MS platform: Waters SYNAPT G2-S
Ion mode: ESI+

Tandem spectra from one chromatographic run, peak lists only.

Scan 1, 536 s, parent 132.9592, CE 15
{"mzs": [130.7335, 120.8955, 117.1255, 108.2033, 106.2986, 100.6372], "intensities": [639, 917, 750, 443, 1000, 445]}

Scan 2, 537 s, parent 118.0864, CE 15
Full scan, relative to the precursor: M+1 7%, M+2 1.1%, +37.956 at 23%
{"mzs": [118.0850, 110.7323, 109.1211, 106.3717, 104.2412], "intensities": [1000, 427, 626, 293, 586]}

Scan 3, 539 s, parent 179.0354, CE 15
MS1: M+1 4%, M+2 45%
{"mzs": [153.1406, 123.9844, 122.9809, 120.9804, 118.0755, 109.0123, 105.9540], "intensities": [290, 474, 1000, 921, 553, 316, 921]}

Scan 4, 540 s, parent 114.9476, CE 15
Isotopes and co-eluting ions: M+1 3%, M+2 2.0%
{"mzs": [102.0545], "intensities": [1000]}

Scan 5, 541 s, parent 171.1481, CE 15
{"mzs": [169.0891, 154.9800, 140.9830, 138.0771, 136.9746, 133.9647, 114.9454], "intensities": [643, 810, 524, 1000, 476, 857, 548]}

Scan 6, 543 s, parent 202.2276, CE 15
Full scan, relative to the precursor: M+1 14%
{"mzs": [181.9330, 180.1723, 177.1938, 174.0775, 173.8789, 168.1225, 164.1593, 152.0626, 149.8149, 148.8966, 144.8802, 133.8418], "intensities": [883, 333, 633, 533, 717, 1000, 717, 350, 517, 683, 333, 667]}

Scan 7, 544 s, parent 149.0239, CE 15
{"mzs": [145.5652, 111.4002], "intensities": [1000, 437]}

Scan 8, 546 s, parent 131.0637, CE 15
{"mzs": [123.8021, 116.2877, 114.0385, 112.9836, 105.2206], "intensities": [279, 295, 375, 1000, 262]}

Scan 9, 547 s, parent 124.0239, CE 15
{"mzs": [117.2537], "intensities": [1000]}

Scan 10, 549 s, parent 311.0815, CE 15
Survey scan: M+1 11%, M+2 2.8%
{"mzs": [276.7239, 274.7321, 274.0233, 271.7185, 257.8603, 246.9313, 226.7478, 202.8337, 183.1376, 179.0019, 156.0115, 153.8814, 145.9779, 136.8768, 130.9263, 128.8986, 121.9693, 119.8738, 114.1470, 104.1085], "intensities": [412, 1000, 569, 686, 431, 569, 294, 333, 686, 294, 353, 804, 449, 344, 350, 804, 451, 471, 274, 569]}

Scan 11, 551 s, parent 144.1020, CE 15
{"mzs": [113.4056], "intensities": [1000]}

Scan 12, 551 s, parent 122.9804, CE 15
{"mzs": [106.0641], "intensities": [1000]}

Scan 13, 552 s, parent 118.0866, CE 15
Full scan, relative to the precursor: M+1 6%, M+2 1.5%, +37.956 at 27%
{"mzs": [118.0872, 115.5782, 112.1689, 111.5008, 106.6252, 102.3451], "intensities": [882, 118, 405, 110, 250, 1000]}

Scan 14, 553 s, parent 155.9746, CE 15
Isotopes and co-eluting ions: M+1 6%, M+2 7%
{"mzs": [143.8611, 140.0065, 117.0597, 112.3618], "intensities": [722, 611, 1000, 889]}

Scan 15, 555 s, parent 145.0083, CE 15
{"mzs": [131.0663, 117.0573], "intensities": [306, 1000]}

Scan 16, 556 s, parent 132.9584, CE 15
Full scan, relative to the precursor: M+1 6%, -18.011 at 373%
{"mzs": [118.0502, 117.0667, 114.9599, 108.1133], "intensities": [264, 1000, 224, 320]}

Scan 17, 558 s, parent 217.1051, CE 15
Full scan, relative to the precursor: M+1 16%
{"mzs": [201.0665, 197.9918, 192.0600, 161.0928, 157.1020, 144.0770, 130.0699, 113.9820], "intensities": [625, 458, 1000, 896, 833, 354, 875, 396]}

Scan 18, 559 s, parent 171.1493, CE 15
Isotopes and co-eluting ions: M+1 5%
{"mzs": [164.0062, 136.9740, 136.9260, 128.1007, 117.9979, 115.9871, 114.9489, 113.9478], "intensities": [439, 854, 390, 634, 1000, 1000, 561, 415]}

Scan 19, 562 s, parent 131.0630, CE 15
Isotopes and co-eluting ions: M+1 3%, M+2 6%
{"mzs": [131.0639, 125.0314, 106.9359, 104.0574], "intensities": [647, 1000, 1000, 618]}

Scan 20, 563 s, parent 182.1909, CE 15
{"mzs": [168.9367, 155.9425, 145.0075, 139.9963, 137.9658, 133.9568, 120.9526, 115.8837, 112.0608, 107.9309], "intensities": [378, 297, 784, 419, 406, 378, 487, 189, 1000, 527]}

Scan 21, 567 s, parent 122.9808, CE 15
{"mzs": [106.0304], "intensities": [1000]}

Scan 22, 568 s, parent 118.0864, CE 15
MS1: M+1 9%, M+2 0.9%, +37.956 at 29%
{"mzs": [118.0880, 103.3360, 100.4831], "intensities": [1000, 214, 581]}

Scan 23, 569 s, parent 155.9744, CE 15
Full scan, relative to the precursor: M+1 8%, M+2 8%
{"mzs": [128.0646, 114.9499], "intensities": [1000, 667]}

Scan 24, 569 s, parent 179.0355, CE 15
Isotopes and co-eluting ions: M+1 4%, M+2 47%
{"mzs": [179.0343, 166.1796, 152.0452, 152.0392, 133.0150, 123.9763, 122.9820, 121.9849, 120.9823, 107.0755, 105.9506, 104.8959, 104.1205, 104.0582, 103.9555, 103.0521], "intensities": [105, 154, 531, 133, 161, 147, 587, 119, 1000, 378, 196, 196, 137, 115, 147, 420]}

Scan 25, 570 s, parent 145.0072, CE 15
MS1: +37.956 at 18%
{"mzs": [133.0137, 131.0629, 121.0088], "intensities": [951, 1000, 512]}

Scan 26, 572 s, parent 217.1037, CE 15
{"mzs": [199.1113, 177.1268, 173.0496, 148.9098, 134.9277, 119.0845, 118.9205], "intensities": [439, 1000, 591, 333, 453, 348, 591]}

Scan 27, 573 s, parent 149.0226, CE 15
{"mzs": [115.0380], "intensities": [1000]}

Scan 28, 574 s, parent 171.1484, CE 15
{"mzs": [168.9209, 167.1497, 155.0839, 135.0700, 130.9613, 115.9873, 115.9791, 106.1392], "intensities": [722, 1000, 472, 444, 806, 389, 500, 1000]}

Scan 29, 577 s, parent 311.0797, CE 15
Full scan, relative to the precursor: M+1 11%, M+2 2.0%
{"mzs": [300.0786, 271.0773, 270.8737, 257.0887, 257.0712, 242.8922, 242.8703, 236.1842, 234.9892, 232.0300, 225.2359, 209.8986, 203.7931, 197.8939, 182.8920, 169.8696, 168.9235, 156.0758, 153.1629, 141.0713, 140.0760, 136.9634, 136.0878, 122.8992, 110.0249, 104.0113], "intensities": [333, 384, 617, 517, 300, 333, 384, 333, 316, 534, 467, 867, 867, 367, 317, 333, 250, 467, 467, 834, 467, 750, 614, 367, 1000, 400]}

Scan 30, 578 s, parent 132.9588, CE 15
{"mzs": [130.1048, 120.8492, 112.8547, 104.0564], "intensities": [430, 400, 1000, 633]}
